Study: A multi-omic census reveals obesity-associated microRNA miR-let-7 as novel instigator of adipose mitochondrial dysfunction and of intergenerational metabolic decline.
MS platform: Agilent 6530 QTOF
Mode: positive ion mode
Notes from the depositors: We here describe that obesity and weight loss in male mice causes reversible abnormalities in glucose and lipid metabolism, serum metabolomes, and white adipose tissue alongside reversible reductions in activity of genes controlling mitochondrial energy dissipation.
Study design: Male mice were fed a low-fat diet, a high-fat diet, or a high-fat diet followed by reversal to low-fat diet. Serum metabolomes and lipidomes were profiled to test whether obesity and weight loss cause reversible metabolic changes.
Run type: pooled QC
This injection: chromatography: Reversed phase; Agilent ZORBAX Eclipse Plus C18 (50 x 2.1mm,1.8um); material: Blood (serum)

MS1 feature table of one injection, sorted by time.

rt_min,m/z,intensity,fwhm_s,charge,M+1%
1.42,654.975,7.0e2,3,-,-
1.43,460.963,3.4e3,3,-,-
1.43,444.996,2.1e3,4,-,-
1.43,910.965,7.1e2,3,1,54
1.43,393.983,7.0e2,2,-,-
1.43,427.015,1.8e3,5,-,-
1.43,136.508,1.7e3,4,-,-
1.43,263.120,8.7e2,3,-,-
1.43,112.050,8.2e2,5,-,-
1.43,234.998,7.1e2,3,-,-
1.44,335.172,1.0e3,3,-,-
1.44,164.092,9.0e2,5,-,-
1.44,263.002,8.2e2,2,-,-
1.44,340.063,8.1e2,3,-,-
1.44,511.255,1.9e3,3,2,53
1.44,42.035,1.4e3,5,-,-
1.44,134.080,1.3e3,9,-,-
1.44,258.979,1.2e3,3,-,-
1.44,194.116,1.0e3,5,-,-
1.44,178.121,7.3e2,7,-,-
1.44,242.988,7.0e2,5,-,-
1.45,341.174,3.5e3,2,3,56
1.45,126.054,3.0e3,3,-,-
1.45,198.038,2.6e3,3,-,-
1.45,176.052,1.8e3,3,-,-
1.45,96.045,1.3e3,2,-,-
1.45,397.055,1.2e3,5,-,-
1.45,220.126,1.1e3,5,-,-
1.45,198.090,1.0e3,2,-,-
1.45,124.092,9.0e2,3,-,-
1.45,142.946,8.8e2,4,-,-
1.45,238.127,8.2e2,3,-,-
1.45,170.080,3.6e3,3,-,-
1.45,107.073,1.6e3,1,-,-
1.45,185.039,9.9e2,4,-,-
1.45,219.025,7.5e2,5,-,-
1.45,80.949,7.0e2,3,-,-
1.46,218.139,4.0e3,2,1,25
1.46,166.086,3.6e3,2,-,-
1.46,167.013,1.0e3,5,-,-
